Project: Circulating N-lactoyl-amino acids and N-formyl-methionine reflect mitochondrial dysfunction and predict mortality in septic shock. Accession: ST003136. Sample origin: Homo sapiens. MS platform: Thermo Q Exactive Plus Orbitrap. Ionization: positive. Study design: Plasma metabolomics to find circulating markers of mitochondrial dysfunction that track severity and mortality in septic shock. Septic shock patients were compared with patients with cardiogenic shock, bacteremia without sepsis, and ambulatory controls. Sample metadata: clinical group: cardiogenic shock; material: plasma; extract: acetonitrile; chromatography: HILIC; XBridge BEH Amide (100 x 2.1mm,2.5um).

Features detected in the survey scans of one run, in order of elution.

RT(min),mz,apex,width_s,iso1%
3.83,100.112,6.6e5,9,7
3.83,299.139,3.8e5,13,20
3.83,180.102,3.5e5,11,-
3.83,450.176,3.4e5,9,27
3.83,100.022,2.9e5,7,-
3.83,369.152,1.2e5,11,-
3.83,269.175,1.1e5,6,-
3.83,496.273,1.0e5,5,-
3.83,185.038,1.0e5,8,-
3.83,257.149,8.1e4,6,-
3.83,285.123,6.5e4,31,-
3.83,212.049,6.0e4,8,-
3.83,315.080,5.9e4,10,-
3.83,246.043,5.7e4,6,-
3.83,145.050,5.5e4,7,-
3.83,189.069,5.4e4,7,-
3.83,243.069,5.0e4,6,-
3.83,270.134,4.6e4,5,-
3.83,199.071,4.4e4,11,-
3.83,97.028,4.2e4,6,-
3.83,123.092,4.1e4,10,-
3.83,231.134,4.1e4,5,-
3.85,146.118,9.5e5,9,7
3.85,162.055,4.5e5,6,-
3.85,305.150,1.5e5,10,-
3.85,531.310,1.2e5,6,-
3.85,212.113,1.1e5,9,-
3.85,335.124,9.2e4,7,-
3.85,408.179,9.0e4,13,-
3.85,180.087,7.4e4,11,-
3.85,274.118,7.4e4,5,-
3.85,279.232,5.6e4,6,-
3.85,112.039,5.6e4,6,-
3.85,183.113,5.2e4,7,-
3.85,508.230,4.7e4,6,-
3.87,498.108,6.3e5,6,25
3.87,257.226,5.9e5,6,20
3.87,302.196,2.7e5,10,-
3.87,206.118,2.6e5,9,-
3.87,201.051,2.4e5,13,-
3.87,337.142,2.3e5,13,-
3.87,316.087,2.1e5,9,-
3.87,269.138,2.0e5,6,-
3.87,244.065,1.9e5,9,-
3.87,257.103,1.9e5,6,-
3.87,203.081,1.6e5,11,-
3.87,513.299,1.6e5,6,31
3.87,646.416,1.5e5,5,42
3.87,300.057,1.4e5,5,-
3.87,553.294,1.1e5,6,-
3.87,239.139,9.9e4,9,-
3.87,249.021,8.3e4,7,-
3.87,198.862,7.5e4,14,-
3.87,502.101,7.5e4,5,-
3.87,179.037,7.2e4,8,-
3.87,343.006,6.8e4,11,-
3.87,315.090,6.2e4,7,-
3.87,256.821,6.0e4,12,-
3.87,222.076,5.5e4,8,-
3.87,220.120,5.5e4,10,-
3.87,254.824,4.1e4,11,-
3.89,137.046,9.0e5,8,5
3.89,148.097,5.8e5,5,-
3.89,298.115,4.2e5,6,-
3.89,173.129,3.0e5,14,10
3.89,166.072,2.8e5,6,-
3.89,385.109,2.7e5,5,-
3.89,217.068,2.0e5,7,-
3.89,98.071,2.0e5,46,-
3.89,269.088,1.3e5,6,-
3.89,310.165,9.8e4,6,-
3.89,251.075,9.5e4,10,-
3.89,651.371,7.5e4,6,-
3.89,142.061,7.0e4,10,-
3.89,321.042,6.9e4,5,-
3.89,206.150,6.5e4,5,-
3.89,98.919,6.4e4,11,-
3.89,207.138,6.1e4,9,-
3.89,112.896,4.9e4,14,-
3.89,350.087,4.2e4,5,-
3.89,139.025,4.2e4,9,-
3.91,162.076,7.4e5,5,-
3.91,80.948,6.4e5,14,-
3.91,162.058,3.0e5,6,-
3.91,82.945,2.4e5,14,-
3.91,220.129,2.4e5,5,-
3.91,263.103,2.2e5,6,-
3.91,482.228,2.0e5,5,29
3.91,155.045,1.9e5,6,-
3.91,145.032,1.9e5,6,-
3.91,237.087,1.6e5,6,-
3.91,172.072,1.5e5,8,-
3.91,258.097,1.3e5,5,-
3.91,85.040,1.1e5,54,-
3.91,168.066,1.0e5,8,-
3.91,430.316,8.7e4,6,-
3.91,240.097,8.5e4,12,-
3.91,189.087,8.2e4,6,-
3.91,196.865,7.5e4,14,-
3.91,274.165,7.0e4,6,-
